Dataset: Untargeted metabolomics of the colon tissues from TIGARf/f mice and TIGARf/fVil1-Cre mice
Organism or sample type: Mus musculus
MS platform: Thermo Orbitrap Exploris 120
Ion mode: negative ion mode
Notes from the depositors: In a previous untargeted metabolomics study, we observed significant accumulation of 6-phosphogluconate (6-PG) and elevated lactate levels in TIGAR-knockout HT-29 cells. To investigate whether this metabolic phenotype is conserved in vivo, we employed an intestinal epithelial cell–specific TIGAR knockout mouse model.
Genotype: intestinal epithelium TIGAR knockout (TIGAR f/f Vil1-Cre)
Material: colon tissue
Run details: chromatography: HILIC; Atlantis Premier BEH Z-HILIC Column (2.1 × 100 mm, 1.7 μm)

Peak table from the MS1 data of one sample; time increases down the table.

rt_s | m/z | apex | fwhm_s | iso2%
205 | 351.145 | 1.3e6 | 3 | -
205 | 333.147 | 1.2e6 | 2 | -
205 | 347.131 | 9.4e5 | 2 | -
205 | 82.954 | 9.4e5 | 4 | -
205 | 147.030 | 9.0e5 | 5 | -
205 | 240.055 | 8.1e5 | 3 | -
205 | 246.079 | 7.4e5 | 4 | -
205 | 115.059 | 6.1e5 | 2 | -
205 | 222.033 | 3.9e5 | 4 | -
205 | 315.156 | 3.8e5 | 7 | -
205 | 606.902 | 3.6e5 | 5 | -
205 | 332.151 | 3.6e5 | 2 | -
205 | 143.035 | 3.6e5 | 5 | -
205 | 283.141 | 3.5e6 | 3 | -
205 | 118.087 | 3.2e6 | 3 | -
205 | 199.805 | 3.0e6 | 5 | -
205 | 146.046 | 2.7e6 | 1 | -
205 | 265.055 | 2.4e6 | 4 | 37
205 | 204.033 | 2.2e6 | 4 | -
205 | 300.039 | 2.2e6 | 5 | -
205 | 194.049 | 2.0e6 | 3 | -
205 | 179.056 | 1.8e6 | 7 | -
205 | 350.126 | 1.8e6 | 3 | -
205 | 82.030 | 1.5e6 | 4 | -
205 | 118.051 | 1.4e6 | 4 | -
205 | 222.020 | 1.3e6 | 5 | -
205 | 222.044 | 1.3e6 | 3 | -
205 | 102.020 | 1.1e6 | 3 | -
205 | 220.036 | 1.0e6 | 2 | -
205 | 134.866 | 9.4e5 | 6 | -
205 | 245.043 | 8.6e5 | 4 | -
205 | 258.110 | 8.3e5 | 3 | -
205 | 308.098 | 7.8e5 | 3 | -
205 | 349.129 | 6.7e5 | 2 | -
205 | 248.040 | 6.1e5 | 4 | -
205 | 290.087 | 6.0e5 | 4 | -
205 | 359.124 | 5.2e5 | 5 | -
205 | 185.048 | 5.0e5 | 5 | -
205 | 174.041 | 4.7e5 | 4 | -
205 | 166.984 | 4.6e5 | 5 | -
205 | 394.990 | 4.4e5 | 2 | -
205 | 172.958 | 4.1e5 | 3 | -
205 | 287.956 | 3.5e5 | 3 | -
205 | 191.020 | 3.7e6 | 7 | -
205 | 195.811 | 3.4e6 | 5 | -
205 | 132.868 | 3.1e6 | 5 | -
205 | 160.062 | 2.6e6 | 3 | -
205 | 187.077 | 2.1e6 | 3 | -
205 | 111.009 | 1.8e6 | 5 | -
205 | 133.014 | 1.6e6 | 5 | -
205 | 85.029 | 1.5e6 | 11 | -
205 | 206.046 | 1.3e6 | 9 | -
205 | 131.035 | 1.2e6 | 11 | -
205 | 126.020 | 1.1e6 | 9 | -
205 | 169.831 | 9.4e5 | 3 | -
205 | 240.081 | 9.4e5 | 9 | -
205 | 78.959 | 9.0e5 | 8 | -
205 | 132.900 | 8.4e5 | 12 | -
205 | 201.802 | 7.7e5 | 3 | -
205 | 153.869 | 7.5e5 | 6 | -
205 | 326.018 | 7.1e5 | 4 | -
205 | 260.095 | 7.0e5 | 4 | -
205 | 127.051 | 6.1e5 | 5 | -
205 | 192.034 | 5.4e5 | 4 | -
205 | 152.002 | 5.1e5 | 2 | -
205 | 337.095 | 5.0e5 | 4 | -
205 | 255.970 | 4.5e5 | 2 | -
205 | 606.910 | 4.3e5 | 3 | -
205 | 221.024 | 4.2e5 | 4 | -
205 | 248.060 | 4.2e5 | 5 | -
205 | 349.058 | 4.1e5 | 6 | -
205 | 410.147 | 4.0e5 | 4 | -
205 | 289.957 | 3.9e5 | 2 | -
205 | 138.860 | 3.9e5 | 3 | -
205 | 180.034 | 3.6e5 | 4 | -
205 | 74.025 | 3.1e6 | 1 | -
205 | 173.009 | 2.5e6 | 11 | -
205 | 75.009 | 1.1e6 | 10 | -
205 | 135.031 | 1.0e6 | 1 | -
205 | 113.024 | 6.7e5 | 3 | -
205 | 72.045 | 6.2e5 | 4 | -
205 | 161.046 | 6.0e5 | 12 | -
205 | 305.249 | 3.9e5 | 7 | -
205 | 256.000 | 3.6e5 | 3 | -
206 | 277.074 | 1.1e6 | 3 | -
206 | 142.051 | 9.7e5 | 12 | -
206 | 289.070 | 6.0e5 | 4 | -
206 | 367.105 | 5.0e5 | 3 | -
206 | 279.039 | 3.5e5 | 4 | -
206 | 220.023 | 3.0e6 | 5 | -
206 | 84.045 | 8.6e5 | 2 | -
206 | 158.046 | 7.2e5 | 2 | -
206 | 245.114 | 7.1e5 | 7 | -
206 | 173.093 | 5.3e5 | 7 | -
206 | 184.047 | 3.4e6 | 2 | -
206 | 167.021 | 1.3e6 | 4 | -
206 | 231.099 | 9.9e5 | 4 | -
206 | 98.025 | 9.4e5 | 3 | -
206 | 467.192 | 5.0e5 | 3 | -
206 | 223.009 | 3.7e5 | 4 | -
206 | 173.026 | 3.6e5 | 4 | -
206 | 217.997 | 3.5e5 | 7 | -
206 | 322.114 | 2.0e6 | 8 | -
206 | 199.072 | 1.7e6 | 4 | -
206 | 404.132 | 1.2e6 | 3 | 31
206 | 104.035 | 9.0e5 | 2 | -
206 | 155.866 | 5.1e5 | 4 | -
206 | 344.028 | 4.2e5 | 4 | -
207 | 96.922 | 1.0e6 | 5 | -
207 | 329.103 | 3.6e5 | 4 | -
207 | 126.031 | 3.7e5 | 15 | -
207 | 144.870 | 3.5e5 | 11 | -
207 | 263.058 | 4.0e5 | 4 | -
208 | 132.886 | 3.8e6 | 5 | -
208 | 134.884 | 6.9e5 | 7 | -
208 | 204.033 | 5.9e5 | 4 | -
209 | 168.989 | 9.4e5 | 20 | -
209 | 154.947 | 4.6e5 | 7 | -
209 | 145.062 | 1.7e6 | 5 | -
210 | 130.051 | 5.8e5 | 5 | -
210 | 182.930 | 3.5e5 | 3 | -
210 | 198.954 | 1.7e6 | 4 | -
210 | 117.019 | 9.2e5 | 10 | -
210 | 171.077 | 7.3e5 | 11 | 10
210 | 154.934 | 4.4e5 | 9 | -
211 | 173.057 | 1.3e6 | 4 | -
211 | 110.926 | 6.4e5 | 5 | -
211 | 105.019 | 3.5e5 | 11 | -
211 | 116.035 | 3.2e6 | 1 | -
211 | 145.062 | 1.9e6 | 7 | -
211 | 135.031 | 1.5e6 | 5 | -
211 | 166.837 | 1.0e6 | 5 | -
211 | 275.935 | 3.6e5 | 3 | -
211 | 168.832 | 5.5e5 | 8 | -
211 | 197.958 | 4.5e5 | 5 | -
211 | 167.834 | 3.0e6 | 4 | -
211 | 198.954 | 1.6e6 | 1 | -
211 | 276.932 | 1.4e6 | 3 | -
211 | 319.007 | 9.4e5 | 8 | -
211 | 306.077 | 9.4e5 | 9 | -
211 | 73.030 | 8.2e5 | 12 | -
211 | 258.921 | 5.6e5 | 4 | -
211 | 244.094 | 5.6e5 | 4 | -
211 | 232.925 | 5.1e5 | 6 | -
211 | 379.027 | 3.7e5 | 5 | -
211 | 337.095 | 3.6e5 | 3 | -
212 | 164.840 | 3.3e6 | 8 | -
212 | 166.835 | 1.2e6 | 5 | -
212 | 111.009 | 1.2e6 | 5 | -
212 | 283.030 | 1.0e6 | 9 | -
212 | 96.922 | 1.0e6 | 5 | -
212 | 147.030 | 6.7e5 | 6 | -
212 | 147.049 | 6.5e5 | 3 | -
212 | 208.935 | 6.4e5 | 3 | -
212 | 342.054 | 5.6e5 | 3 | -
212 | 312.908 | 5.2e5 | 5 | 41
212 | 114.920 | 5.0e5 | 8 | -
212 | 241.001 | 4.7e5 | 4 | -
212 | 297.045 | 4.6e5 | 2 | -
212 | 196.029 | 3.9e5 | 3 | -
212 | 103.004 | 3.8e5 | 3 | -
212 | 91.029 | 3.7e5 | 13 | -
212 | 276.978 | 3.6e5 | 3 | -
212 | 173.009 | 2.6e6 | 1 | -
212 | 343.050 | 2.2e6 | 3 | -
212 | 112.922 | 1.6e6 | 10 | -
212 | 317.065 | 1.2e6 | 4 | -
212 | 231.099 | 9.4e5 | 3 | -
212 | 104.035 | 9.1e5 | 3 | -
212 | 386.120 | 8.7e5 | 3 | -
212 | 164.838 | 8.0e5 | 7 | -
212 | 151.026 | 7.2e5 | 8 | -
212 | 152.937 | 6.2e5 | 8 | -
212 | 113.024 | 6.0e5 | 6 | -
212 | 153.869 | 5.7e5 | 4 | -
212 | 164.072 | 5.2e5 | 14 | -
212 | 201.088 | 4.6e5 | 2 | -
212 | 266.089 | 4.4e5 | 14 | -
212 | 321.004 | 3.5e5 | 3 | -
212 | 302.055 | 3.8e6 | 3 | 6
212 | 129.019 | 3.7e6 | 2 | -
212 | 74.025 | 3.5e6 | 4 | -
212 | 221.067 | 2.9e6 | 2 | -
212 | 159.905 | 1.9e6 | 2 | 10
212 | 135.895 | 1.7e6 | 14 | 34
212 | 134.047 | 1.0e6 | 12 | -
212 | 319.080 | 9.7e5 | 3 | -
212 | 465.103 | 7.6e5 | 3 | 31
212 | 210.842 | 7.2e5 | 2 | -
212 | 277.074 | 7.2e5 | 3 | -
212 | 175.025 | 6.0e5 | 4 | -
212 | 294.993 | 5.2e5 | 2 | -
212 | 295.130 | 4.5e5 | 2 | -
212 | 150.887 | 4.2e5 | 3 | -
212 | 321.077 | 3.9e5 | 2 | -
212 | 319.062 | 3.7e5 | 4 | -
212 | 167.834 | 3.2e6 | 2 | -
212 | 99.009 | 2.6e6 | 4 | -
212 | 194.906 | 1.9e6 | 2 | -
212 | 142.999 | 1.8e6 | 4 | -
212 | 228.993 | 1.7e6 | 3 | -
212 | 71.014 | 1.7e6 | 5 | -
212 | 163.061 | 1.6e6 | 2 | -
212 | 162.839 | 1.3e6 | 2 | -
212 | 181.072 | 1.3e6 | 3 | -
212 | 268.801 | 1.2e6 | 2 | -
212 | 204.088 | 1.1e6 | 5 | -
212 | 116.929 | 9.3e5 | 2 | -
212 | 115.004 | 8.7e5 | 4 | -
212 | 270.798 | 8.2e5 | 3 | -
212 | 359.124 | 7.9e5 | 2 | -
212 | 266.804 | 7.4e5 | 2 | -
212 | 112.988 | 7.2e5 | 3 | -
212 | 114.921 | 7.1e5 | 14 | -
212 | 145.014 | 7.0e5 | 3 | -
212 | 84.045 | 6.6e5 | 4 | -
212 | 140.010 | 6.5e5 | 2 | -
212 | 126.905 | 5.9e5 | 2 | -
212 | 184.000 | 4.7e5 | 2 | -
212 | 152.884 | 4.7e5 | 3 | -
212 | 180.860 | 4.4e5 | 4 | -
212 | 208.845 | 4.2e5 | 3 | -
212 | 178.859 | 3.7e5 | 1 | -
213 | 402.117 | 2.0e6 | 2 | 31
213 | 88.040 | 1.4e6 | 17 | -
213 | 187.072 | 1.1e6 | 2 | -
213 | 208.986 | 6.8e5 | 3 | -
213 | 161.009 | 4.3e5 | 2 | -
213 | 177.860 | 4.2e5 | 2 | -
213 | 209.949 | 2.1e6 | 2 | 13
213 | 303.233 | 7.8e5 | 18 | -
213 | 283.264 | 6.2e5 | 20 | -
214 | 119.947 | 7.8e5 | 2 | -
214 | 102.056 | 1.6e6 | 4 | -
214 | 112.922 | 1.2e6 | 1 | -
214 | 87.045 | 4.2e5 | 4 | -
214 | 302.073 | 7.7e5 | 3 | -
214 | 141.017 | 3.1e6 | 1 | -
215 | 112.923 | 1.0e6 | 6 | -
215 | 173.009 | 9.1e5 | 2 | -
216 | 141.017 | 3.3e6 | 1 | -
216 | 146.966 | 2.4e6 | 6 | -
216 | 145.062 | 8.2e5 | 2 | -
216 | 99.009 | 6.1e5 | 1 | -
216 | 217.003 | 3.8e5 | 11 | -
216 | 85.004 | 6.0e5 | 14 | -
216 | 111.020 | 3.2e6 | 1 | -
216 | 142.999 | 6.0e5 | 1 | -
217 | 130.087 | 6.7e5 | 5 | -
217 | 90.028 | 1.0e6 | 1 | -
217 | 74.025 | 6.6e5 | 2 | -
217 | 173.009 | 6.1e5 | 3 | -
218 | 112.052 | 1.5e6 | 2 | -
218 | 203.023 | 5.8e5 | 11 | -
218 | 372.029 | 3.7e5 | 3 | -
218 | 287.052 | 3.1e6 | 4 | 2
218 | 134.895 | 1.0e6 | 2 | -
218 | 243.062 | 6.0e5 | 5 | -
218 | 85.004 | 5.3e5 | 2 | -
218 | 145.062 | 6.8e5 | 2 | -
218 | 83.025 | 6.7e5 | 2 | -
218 | 116.072 | 7.1e5 | 4 | -
219 | 168.989 | 7.3e5 | 2 | -
219 | 135.031 | 7.2e5 | 1 | -
219 | 103.004 | 6.6e5 | 1 | -
219 | 105.019 | 5.7e5 | 1 | -
219 | 74.025 | 6.8e5 | 2 | -
219 | 201.026 | 3.6e6 | 12 | 3
219 | 142.999 | 8.5e5 | 4 | -
219 | 87.009 | 4.2e5 | 4 | -
219 | 427.126 | 4.1e5 | 2 | -
220 | 112.052 | 1.8e6 | 5 | -
220 | 185.022 | 6.0e5 | 5 | -
220 | 99.009 | 4.7e5 | 2 | -
220 | 143.991 | 3.7e5 | 4 | -
220 | 126.905 | 3.6e5 | 3 | -
220 | 367.105 | 1.6e6 | 2 | -
220 | 187.109 | 5.5e5 | 2 | -
220 | 366.108 | 4.2e5 | 2 | 47
220 | 101.024 | 4.1e5 | 3 | -
220 | 156.991 | 3.7e5 | 1 | -
220 | 105.019 | 1.4e6 | 2 | -
220 | 103.004 | 1.2e6 | 2 | -
220 | 85.004 | 7.2e5 | 2 | -
220 | 163.025 | 6.0e5 | 2 | -
221 | 162.077 | 2.0e6 | 4 | -
221 | 179.056 | 1.5e6 | 7 | -
221 | 269.088 | 3.5e5 | 1 | -
221 | 181.072 | 1.6e6 | 1 | -
221 | 83.025 | 1.1e6 | 1 | -
221 | 101.024 | 5.3e5 | 1 | -
221 | 187.109 | 2.0e6 | 1 | -
221 | 217.119 | 1.6e6 | 1 | -
221 | 74.025 | 6.9e5 | 5 | -
221 | 113.024 | 5.1e5 | 3 | -
221 | 223.082 | 4.0e5 | 2 | -
221 | 161.046 | 3.6e5 | 4 | -
221 | 510.183 | 1.2e6 | 1 | -
221 | 116.072 | 6.5e5 | 2 | -
222 | 320.997 | 4.3e5 | 2 | -
222 | 88.040 | 1.1e6 | 16 | -
222 | 336.971 | 3.0e6 | 4 | -
222 | 116.072 | 6.1e5 | 11 | -
222 | 532.925 | 1.2e6 | 12 | -
222 | 299.003 | 6.2e5 | 4 | -
222 | 159.965 | 4.0e5 | 15 | -
223 | 494.956 | 5.7e5 | 4 | -
223 | 135.031 | 4.9e5 | 3 | -
223 | 187.001 | 9.9e5 | 2 | -
223 | 506.888 | 4.2e5 | 10 | -
224 | 158.995 | 1.3e6 | 1 | -
224 | 310.934 | 6.2e5 | 9 | -
224 | 524.854 | 3.9e5 | 5 | -
224 | 134.943 | 3.9e5 | 6 | -
224 | 128.035 | 2.3e6 | 2 | -
224 | 132.946 | 1.2e6 | 5 | -
224 | 328.900 | 1.2e6 | 4 | -
224 | 330.898 | 5.3e5 | 3 | -
224 | 428.875 | 4.1e5 | 5 | -
225 | 71.875 | 1.8e6 | 2 | -
225 | 728.879 | 9.4e5 | 10 | 56
225 | 450.901 | 4.4e5 | 4 | -
225 | 480.932 | 4.2e5 | 5 | -
225 | 650.872 | 3.1e6 | 4 | -
225 | 884.763 | 7.1e5 | 6 | -
225 | 338.929 | 6.3e5 | 4 | -
225 | 382.955 | 6.2e5 | 4 | -
225 | 335.930 | 4.6e5 | 4 | -
225 | 720.808 | 3.6e5 | 4 | -
225 | 356.941 | 1.5e6 | 4 | -
225 | 944.803 | 1.4e6 | 4 | 22
225 | 943.808 | 9.9e5 | 4 | -
225 | 142.975 | 7.3e5 | 6 | -
225 | 426.877 | 6.5e5 | 5 | -
225 | 622.831 | 5.3e5 | 5 | -
225 | 139.976 | 6.3e5 | 4 | -
225 | 749.852 | 5.7e5 | 4 | -
225 | 604.865 | 4.5e5 | 8 | -
225 | 433.906 | 3.9e5 | 4 | -
226 | 846.826 | 2.2e6 | 4 | -
226 | 203.087 | 2.1e6 | 4 | -
226 | 71.875 | 2.0e6 | 2 | -
226 | 355.946 | 1.9e6 | 5 | -
226 | 552.894 | 1.9e6 | 4 | -
226 | 82.762 | 1.2e6 | 4 | -
226 | 201.071 | 9.5e5 | 5 | -
226 | 72.098 | 8.5e5 | 4 | -
226 | 82.984 | 5.1e5 | 4 | -
226 | 632.860 | 3.8e5 | 4 | -
226 | 454.917 | 2.0e6 | 5 | -
226 | 436.906 | 5.4e5 | 4 | -
226 | 990.794 | 3.9e5 | 2 | -
226 | 748.849 | 2.6e6 | 4 | -
226 | 1038.783 | 2.6e6 | 4 | 73
226 | 1042.780 | 5.7e5 | 4 | -
226 | 93.648 | 5.6e5 | 4 | -
226 | 848.825 | 4.7e5 | 3 | -
227 | 847.830 | 4.9e5 | 3 | -
227 | 982.740 | 4.8e5 | 7 | -
227 | 632.900 | 5.1e5 | 11 | -
227 | 652.871 | 3.5e5 | 4 | -
227 | 408.911 | 4.8e5 | 10 | -
227 | 686.811 | 1.3e6 | 8 | -
227 | 784.788 | 1.2e6 | 9 | 66
227 | 588.834 | 7.8e5 | 10 | -
227 | 826.856 | 6.9e5 | 9 | -
227 | 980.741 | 6.8e5 | 8 | -
227 | 590.832 | 4.1e5 | 8 | -
228 | 882.765 | 8.1e5 | 8 | -
228 | 396.979 | 5.2e5 | 7 | -
228 | 630.902 | 1.3e6 | 11 | -
228 | 158.995 | 9.2e5 | 2 | -
228 | 179.056 | 1.0e6 | 2 | -
228 | 688.809 | 5.8e5 | 9 | -
228 | 156.987 | 6.3e5 | 2 | -
228 | 534.923 | 3.8e5 | 7 | -
229 | 436.945 | 4.9e5 | 12 | -
229 | 434.948 | 2.1e6 | 12 | -
229 | 338.968 | 5.5e5 | 7 | -
231 | 238.994 | 1.8e6 | 8 | -
231 | 102.056 | 4.5e5 | 3 | -
231 | 128.035 | 8.8e5 | 2 | -
232 | 203.023 | 5.5e5 | 7 | -
232 | 181.072 | 5.3e5 | 3 | -
232 | 320.997 | 4.5e5 | 6 | -
232 | 142.020 | 4.2e5 | 9 | -
232 | 173.093 | 3.8e5 | 2 | -
232 | 83.025 | 3.7e5 | 2 | -
233 | 242.044 | 5.7e5 | 5 | -
233 | 130.051 | 6.3e5 | 1 | -
233 | 167.021 | 5.6e5 | 1 | -
233 | 173.057 | 5.2e5 | 3 | -
233 | 125.018 | 5.0e5 | 3 | -
233 | 132.067 | 4.1e5 | 5 | -
234 | 201.026 | 3.5e6 | 11 | -
234 | 158.989 | 1.1e6 | 3 | -
234 | 103.004 | 5.0e5 | 4 | -
234 | 114.056 | 8.0e5 | 5 | -
234 | 112.052 | 1.9e6 | 4 | -
234 | 75.009 | 7.3e5 | 2 | -
